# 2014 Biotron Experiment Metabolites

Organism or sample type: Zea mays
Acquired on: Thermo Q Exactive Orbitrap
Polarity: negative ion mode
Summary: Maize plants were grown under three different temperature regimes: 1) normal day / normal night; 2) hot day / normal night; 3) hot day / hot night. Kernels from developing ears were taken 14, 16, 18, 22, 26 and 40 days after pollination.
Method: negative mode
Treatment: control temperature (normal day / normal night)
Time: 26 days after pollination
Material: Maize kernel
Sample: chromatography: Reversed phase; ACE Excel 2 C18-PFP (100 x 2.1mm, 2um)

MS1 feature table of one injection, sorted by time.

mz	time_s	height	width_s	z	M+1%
113.1101	637	4.2e4	3	-	-
398.2238	637	5.4e4	6	-	-
465.2073	638	8.4e4	6	1	24
91.0127	638	5.0e4	18	-	-
397.2197	639	2.5e5	6	-	-
168.0300	639	3.9e4	10	-	-
173.1179	640	8.3e4	4	-	-
180.0789	640	4.9e4	5	-	-
241.1054	640	3.7e4	3	-	-
333.0221	640	2.1e5	5	1	12
96.9597	641	2.1e5	3	-	-
378.1508	641	4.5e4	5	-	-
310.1632	641	1.7e5	4	1	16
449.2762	642	1.2e5	5	1	27
225.1128	642	4.2e4	6	-	-
92.0065	643	2.3e5	18	-	-
225.1496	645	1.1e5	5	1	16
267.0874	645	8.4e4	5	-	-
192.9285	645	5.5e4	306	-	-
169.0870	645	5.8e4	5	-	-
112.8602	645	3.6e4	2	-	-
182.9774	645	3.6e4	357	-	-
844.2569	646	1.1e5	4	1	42
113.1099	646	4.1e4	4	-	-
269.1393	646	3.5e4	5	-	-
75.0081	647	1.0e5	19	-	-
96.9597	649	2.0e5	5	-	-
227.1284	650	6.9e4	7	1	8
137.0244	651	3.5e4	101	-	-
113.0166	651	6.1e4	18	-	-
112.9986	653	3.7e5	78	-	-
91.0126	653	4.8e4	10	-	-
92.0065	654	2.0e5	6	-	-
170.9443	654	1.2e5	177	-	-
325.2216	654	3.7e4	4	-	-
96.9597	654	2.0e5	2	-	-
392.2046	655	5.2e4	4	-	-
129.0194	655	4.2e4	8	-	-
324.2174	655	2.1e5	4	-	-
165.9789	655	6.4e4	5	-	-
93.0075	658	9.9e4	16	-	-
198.0784	658	4.0e4	4	-	-
394.2263	658	6.7e4	5	1	21
280.9828	659	2.7e5	7	-	-
129.0194	659	3.8e4	3	-	-
160.9759	659	3.6e4	302	-	-
96.9597	659	2.1e5	6	-	-
112.9532	659	6.0e4	6	-	-
92.0065	659	2.2e5	7	-	-
907.2773	659	8.9e4	4	1	60
322.9766	659	3.3e4	4	-	-
104.9537	660	2.3e5	461	-	-
91.0126	660	4.4e4	12	-	-
90.9935	660	4.3e4	3	-	-
129.0194	661	3.7e4	3	-	-
309.1706	662	5.5e4	5	1	24
409.0193	662	7.4e4	5	-	-
861.2740	663	1.2e5	5	1	57
90.9938	663	4.4e4	4	-	-
420.9059	664	4.7e4	125	-	-
600.2966	665	6.5e4	4	1	36
207.1026	665	4.1e4	5	-	-
313.2386	665	3.5e4	4	-	-
229.1439	666	2.7e5	4	1	14
251.1259	666	7.6e4	4	1	16
100.0037	666	6.8e4	93	-	-
224.9990	666	3.4e4	94	-	-
250.9646	667	4.5e4	167	-	-
345.2277	667	3.9e4	10	-	-
394.2261	668	6.8e4	6	1	23
92.0065	669	2.1e5	2	-	-
683.4380	670	5.5e4	4	1	32
112.9546	670	5.1e4	5	-	-
181.9762	670	9.3e4	417	-	-
101.0240	670	8.7e4	32	-	-
112.9725	670	7.9e4	2	-	-
465.2073	670	5.1e4	5	1	33
283.0413	670	4.1e4	5	-	-
90.9938	670	4.0e4	2	-	-
273.0768	670	3.9e4	3	-	-
173.1182	671	1.2e5	9	-	-
194.0947	671	6.8e4	4	1	17
397.2198	671	1.5e5	6	1	26
331.0823	672	1.1e5	5	1	20
449.2761	672	9.0e4	5	1	23
241.1052	673	4.0e4	7	-	-
101.0241	673	8.5e4	9	-	-
315.0462	673	6.4e4	6	-	-
112.9536	673	6.1e4	24	-	-
819.2337	673	5.1e4	9	1	50
181.0824	673	3.8e4	5	-	-
247.0588	674	3.6e5	5	1	11
181.0871	674	8.2e4	6	1	15
339.0483	674	3.5e4	5	-	-
180.0789	674	3.3e5	7	-	-
301.2020	675	4.6e4	6	1	21
140.9861	675	1.0e5	39	-	-
112.9527	675	4.1e4	5	-	-
327.2175	676	2.5e5	9	1	20
96.9597	676	2.0e5	4	-	-
